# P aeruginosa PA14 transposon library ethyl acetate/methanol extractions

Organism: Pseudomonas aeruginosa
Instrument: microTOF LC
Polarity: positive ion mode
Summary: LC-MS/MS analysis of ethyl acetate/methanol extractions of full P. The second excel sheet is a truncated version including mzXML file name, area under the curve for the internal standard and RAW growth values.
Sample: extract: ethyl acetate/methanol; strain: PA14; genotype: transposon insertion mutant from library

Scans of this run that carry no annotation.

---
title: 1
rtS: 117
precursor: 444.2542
mz_values: [70.067,86.098,116.074,130.048,147.078,169.136,173.128,174.135,185.165,186.166,197.125,198.131,209.090,213.091,214.106,227.105,228.111,230.117,231.109,244.129,245.131,311.678]
intensity_values: [0.182,0.168,0.068,0.244,0.552,0.374,0.342,0.115,0.089,0.076,0.152,0.142,0.076,0.445,0.073,0.277,0.132,1.000,0.200,0.844,0.119,0.068]

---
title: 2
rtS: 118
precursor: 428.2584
mz_values: [70.068,86.099,87.100,120.066,129.096,130.046,147.078,157.134,158.137,167.159,183.158,197.132,199.071,203.106,210.095,217.118,227.103,228.113,242.094,244.130,245.132,314.172]
intensity_values: [0.184,0.076,0.056,0.057,0.059,0.119,0.405,0.256,0.053,0.057,0.056,0.062,0.057,0.054,0.064,0.488,0.188,0.074,0.053,1.000,0.208,0.194]

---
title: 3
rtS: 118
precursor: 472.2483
mz_values: [152.104,180.118,181.101,183.112,184.129,199.101,208.109,209.093,211.101,216.115,226.123,227.101,229.122,242.134,244.171,247.126,300.936,337.650,339.139,355.162,359.145,454.230]
intensity_values: [0.125,0.261,0.922,1.000,0.129,0.129,0.549,0.190,0.332,0.125,0.119,0.186,0.359,0.180,0.176,0.200,0.146,0.166,0.149,0.532,0.132,0.685]

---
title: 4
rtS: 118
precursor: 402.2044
mz_values: [72.083,86.100,102.057,116.072,130.054,142.050,148.059,155.154,157.095,159.079,160.080,170.165,187.072,213.127,227.116,233.115,241.137,244.154,258.153,272.139,356.154,373.179]
intensity_values: [0.373,0.119,0.131,1.000,0.123,0.187,0.119,0.142,0.280,0.839,0.183,0.149,0.604,0.172,0.179,0.160,0.209,0.168,0.183,0.153,0.175,0.175]

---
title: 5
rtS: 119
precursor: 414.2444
mz_values: [70.066,72.083,86.098,115.087,116.071,130.051,143.119,147.079,148.077,171.149,197.127,198.127,211.141,213.125,214.130,226.119,227.107,228.104,244.131,245.131,246.137,274.097]
intensity_values: [0.147,0.077,0.060,0.032,0.051,0.121,0.077,0.417,0.027,0.036,0.023,0.033,0.024,0.435,0.068,0.048,0.149,0.023,1.000,0.071,0.021,0.026]

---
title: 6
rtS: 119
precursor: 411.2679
mz_values: [70.066,72.077,116.073,118.067,120.077,130.046,143.115,147.077,148.076,168.074,171.150,211.094,213.125,214.126,219.114,223.113,227.106,229.161,244.129,245.133,340.784,369.742]
intensity_values: [0.034,0.022,0.156,0.022,0.027,0.034,0.034,0.156,0.035,0.026,0.090,0.024,1.000,0.131,0.026,0.022,0.073,0.029,0.282,0.036,0.023,0.028]

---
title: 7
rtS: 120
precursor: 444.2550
mz_values: [70.068,86.097,147.079,155.113,158.048,168.107,170.128,173.129,185.162,197.130,215.131,227.101,228.108,230.115,231.099,244.129,245.126,261.121,263.109,298.056,305.151,313.187]
intensity_values: [0.069,0.069,0.443,0.095,0.077,0.064,0.065,0.512,0.099,0.105,0.080,0.176,0.150,0.252,0.520,1.000,0.150,0.065,0.138,0.065,0.092,0.064]

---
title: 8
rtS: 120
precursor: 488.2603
mz_values: [98.060,102.057,120.084,147.078,171.077,176.033,182.046,183.154,185.096,189.138,199.081,201.139,217.135,227.115,228.101,229.155,244.130,245.133,263.070,288.158,341.184,409.213]
intensity_values: [0.120,0.112,0.228,0.195,0.110,0.118,0.483,0.197,0.083,0.112,0.141,0.095,0.531,0.104,0.143,1.000,0.747,0.338,0.154,0.110,0.676,0.091]

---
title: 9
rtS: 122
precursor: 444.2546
mz_values: [70.068,71.069,74.066,84.081,86.097,96.044,130.053,147.080,148.065,153.064,173.129,184.063,195.119,215.143,227.104,230.121,231.099,244.130,245.116,297.924,320.071,349.158]
intensity_values: [0.180,0.091,0.079,0.101,0.126,0.077,0.183,0.489,0.081,0.079,0.355,0.079,0.106,0.220,0.104,0.133,0.247,1.000,0.363,0.133,0.086,0.081]

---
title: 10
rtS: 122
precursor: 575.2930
mz_values: [70.065,72.077,86.097,120.085,197.129,213.123,216.100,217.130,218.135,226.122,229.144,234.114,244.123,245.128,276.127,323.157,331.158,341.690,428.213,429.218,460.234,470.238]
intensity_values: [0.126,0.120,0.313,0.424,0.246,0.132,0.161,1.000,0.161,0.345,0.158,0.313,0.155,0.886,0.132,0.184,0.710,0.120,0.696,0.254,0.123,0.167]

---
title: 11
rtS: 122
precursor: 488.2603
mz_values: [101.023,120.085,129.067,147.078,154.044,167.084,171.078,182.043,197.129,217.134,218.134,229.158,230.163,240.105,244.136,245.128,246.050,247.124,263.071,341.183,342.185,392.179]
intensity_values: [0.105,0.163,0.107,0.147,0.107,0.103,0.130,0.742,0.120,0.349,0.103,1.000,0.134,0.130,0.467,0.234,0.109,0.097,0.130,0.690,0.095,0.124]

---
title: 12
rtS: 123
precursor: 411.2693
mz_values: [70.067,72.080,116.073,171.149,197.128,199.141,213.125,214.126,215.135,268.168]
intensity_values: [0.044,0.028,0.141,0.081,0.015,0.019,1.000,0.126,0.011,0.011]

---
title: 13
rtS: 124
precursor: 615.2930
mz_values: [129.092,150.059,181.106,209.096,222.127,229.162,230.123,240.131,247.113,248.116,249.108,278.148,309.196,323.173,339.197,341.190,351.164,358.151,369.180,386.170,392.700,466.246]
intensity_values: [0.031,0.098,0.039,0.048,0.057,0.048,0.048,0.185,1.000,0.151,0.053,0.039,0.046,0.035,0.047,0.033,0.124,0.042,0.147,0.046,0.035,0.047]

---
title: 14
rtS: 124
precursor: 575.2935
mz_values: [120.080,126.058,157.069,183.147,198.127,216.099,217.135,226.119,234.108,244.128,245.129,246.133,258.129,263.078,269.265,324.175,331.165,341.178,366.197,411.170,428.214,461.193]
intensity_values: [0.434,0.237,0.145,0.122,0.214,0.184,0.816,0.780,0.415,0.339,0.947,0.181,0.118,0.141,0.135,0.204,0.691,0.125,0.138,0.148,1.000,0.122]

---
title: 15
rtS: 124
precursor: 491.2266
mz_values: [102.038,120.079,147.080,156.076,171.074,182.045,215.143,217.133,218.140,221.062,227.105,229.152,233.128,244.132,245.134,246.127,254.151,275.143,341.185,342.187,406.228,446.192]
intensity_values: [0.094,0.190,0.125,0.094,0.122,0.148,0.203,0.613,0.146,0.104,0.146,0.270,0.107,1.000,0.299,0.166,0.130,0.088,0.520,0.210,0.094,0.104]

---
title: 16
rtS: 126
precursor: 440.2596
mz_values: [70.068,167.083,169.134,171.077,183.150,184.108,195.079,196.063,211.146,212.106,213.092,227.106,229.154,230.117,264.138,265.126,300.163,308.161,310.144,325.192,326.188,327.166]
intensity_values: [0.094,0.276,0.070,0.125,0.110,0.257,0.133,0.158,0.118,1.000,0.233,0.083,0.176,0.208,0.083,0.089,0.077,0.078,0.107,0.067,0.067,0.345]

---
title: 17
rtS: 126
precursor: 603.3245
mz_values: [70.068,130.057,136.082,147.080,169.135,197.134,198.134,213.089,215.140,227.109,228.111,231.108,233.122,244.134,245.129,261.126,346.114,354.150,360.195,407.200,408.196,603.316]
intensity_values: [0.045,0.068,0.049,0.130,0.178,0.140,0.038,0.054,0.132,0.065,0.058,0.045,0.063,1.000,0.093,0.127,0.057,0.041,0.060,0.074,0.118,0.079]

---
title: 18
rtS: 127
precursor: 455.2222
mz_values: [70.066,84.045,102.057,147.079,169.134,171.115,183.145,184.150,195.083,209.099,213.096,215.141,216.145,218.154,223.070,226.123,233.125,241.084,245.117,246.108,263.120,265.120]
intensity_values: [0.091,0.074,0.079,0.043,0.079,0.047,0.075,0.059,0.158,0.054,0.121,1.000,0.114,0.042,0.111,0.054,0.054,0.089,0.299,0.075,0.047,0.054]

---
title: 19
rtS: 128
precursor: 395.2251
mz_values: [70.068,110.070,138.067,155.097,207.097,208.114,211.151,217.117,218.125,221.112,235.117,245.116,249.097,266.126,267.124,314.174,327.158,328.137,335.198,345.170,351.075,363.180]
intensity_values: [0.124,0.592,0.137,0.608,0.137,0.155,0.110,0.378,0.164,0.176,0.169,0.173,0.367,1.000,0.216,0.140,0.119,0.230,0.119,0.115,0.117,0.122]

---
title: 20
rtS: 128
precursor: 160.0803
mz_values: [77.043,91.058,101.036,105.047,115.060,117.060,118.070,120.056,130.069,132.084,142.073,143.077,144.042,158.068,160.078]
intensity_values: [0.115,0.026,0.025,0.026,0.019,0.082,0.082,0.027,0.020,0.029,0.024,0.019,0.021,0.030,1.000]

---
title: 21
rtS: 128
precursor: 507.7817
mz_values: [110.073,126.059,181.098,190.105,191.084,217.120,235.118,237.121,249.097,266.129,267.126,314.171,315.179,328.185,345.169,346.152,363.180,364.186,473.225,474.212,475.215,491.242]
intensity_values: [0.207,0.158,0.178,0.152,0.224,1.000,0.172,0.250,0.296,0.454,0.227,0.552,0.207,0.365,0.287,0.385,0.207,0.207,0.198,0.422,0.170,0.158]

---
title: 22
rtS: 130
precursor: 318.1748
mz_values: [70.064,84.082,102.093,120.082,121.085,125.074,130.071,135.095,147.115,153.103,173.128,181.100,199.117,217.137,227.120,228.115,244.167,245.136,255.116,300.174,301.171,302.171]
intensity_values: [0.097,0.107,0.101,0.181,0.071,0.184,0.188,0.082,0.119,0.400,0.100,0.201,0.081,0.130,0.430,0.076,0.335,0.086,0.173,1.000,0.198,0.070]

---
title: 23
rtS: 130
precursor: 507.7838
mz_values: [70.065,110.076,155.093,181.096,217.121,218.122,235.123,237.116,246.124,249.101,266.125,300.148,314.174,315.177,318.156,328.190,345.170,346.154,363.177,473.224,474.218,491.241]
intensity_values: [0.227,0.177,0.278,0.178,1.000,0.150,0.261,0.203,0.157,0.163,0.368,0.125,0.694,0.153,0.155,0.249,0.247,0.184,0.392,0.152,0.260,0.123]

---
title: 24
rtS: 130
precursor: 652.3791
mz_values: [180.115,181.099,183.151,195.114,198.130,208.110,209.098,211.145,217.122,218.119,276.173,296.164,314.174,315.181,316.170,321.197,322.182,339.205,427.256,436.257,634.361,635.359]
intensity_values: [0.075,0.037,0.048,0.037,0.027,0.119,0.036,0.043,0.253,0.035,0.058,0.029,1.000,0.116,0.029,0.080,0.090,0.147,0.042,0.032,0.127,0.049]

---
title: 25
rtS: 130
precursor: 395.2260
mz_values: [70.068,110.074,155.094,168.092,176.080,183.157,195.111,198.090,199.113,217.121,218.122,221.105,227.110,245.119,249.099,266.128,267.134,322.178,328.153,339.204,345.172,363.181]
intensity_values: [0.171,0.687,0.460,0.089,0.124,0.169,0.120,0.115,0.157,0.786,0.124,0.167,0.132,0.295,0.377,1.000,0.093,0.142,0.175,0.148,0.126,0.198]

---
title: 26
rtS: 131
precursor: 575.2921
mz_values: [70.064,120.081,147.080,183.154,185.094,198.128,215.141,216.098,217.132,218.138,226.116,229.151,230.114,244.134,245.133,246.135,251.145,314.149,331.166,332.134,428.216,429.222]
intensity_values: [0.199,0.247,0.173,0.164,0.143,0.241,0.146,0.158,0.482,0.149,0.497,0.211,0.315,0.286,0.146,0.149,0.155,0.152,0.744,0.176,1.000,0.190]

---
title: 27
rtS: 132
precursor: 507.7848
mz_values: [70.068,110.073,155.096,181.103,191.085,208.111,217.121,226.123,235.122,237.118,249.100,266.129,300.147,314.175,328.182,345.168,346.157,363.181,446.218,473.228,474.216,476.267]
intensity_values: [0.112,0.168,0.205,0.149,0.260,0.124,1.000,0.104,0.130,0.127,0.159,0.400,0.104,0.593,0.171,0.210,0.229,0.359,0.118,0.107,0.193,0.121]

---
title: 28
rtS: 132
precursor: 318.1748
mz_values: [70.066,84.083,102.095,125.080,126.061,130.083,147.113,153.104,173.098,181.099,194.112,203.119,217.135,227.119,228.120,244.168,245.153,254.133,255.118,256.112,300.172,301.174]
intensity_values: [0.255,0.125,0.146,0.137,0.141,0.329,0.174,0.166,0.101,0.226,0.085,0.131,0.095,0.481,0.127,0.372,0.091,0.099,0.123,0.121,1.000,0.222]

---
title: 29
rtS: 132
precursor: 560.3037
mz_values: [70.067,86.096,102.057,140.076,168.069,185.090,199.115,201.131,203.106,204.109,211.150,217.121,218.123,219.123,231.101,232.106,233.104,244.135,245.117,330.206,331.209,344.191]
intensity_values: [0.028,0.025,0.017,0.017,0.016,0.026,0.033,0.014,0.418,0.024,0.025,1.000,0.109,0.021,0.391,0.032,0.016,0.012,0.046,0.040,0.011,0.017]

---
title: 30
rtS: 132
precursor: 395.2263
mz_values: [70.068,86.098,110.073,155.094,162.105,168.100,211.146,217.118,218.127,223.162,231.090,238.132,248.111,249.100,250.109,266.128,267.128,278.123,314.175,334.195,346.161,363.176]
intensity_values: [0.108,0.105,0.766,0.455,0.093,0.140,0.091,0.299,0.161,0.166,0.100,0.101,0.142,0.339,0.107,1.000,0.103,0.079,0.119,0.082,0.094,0.100]
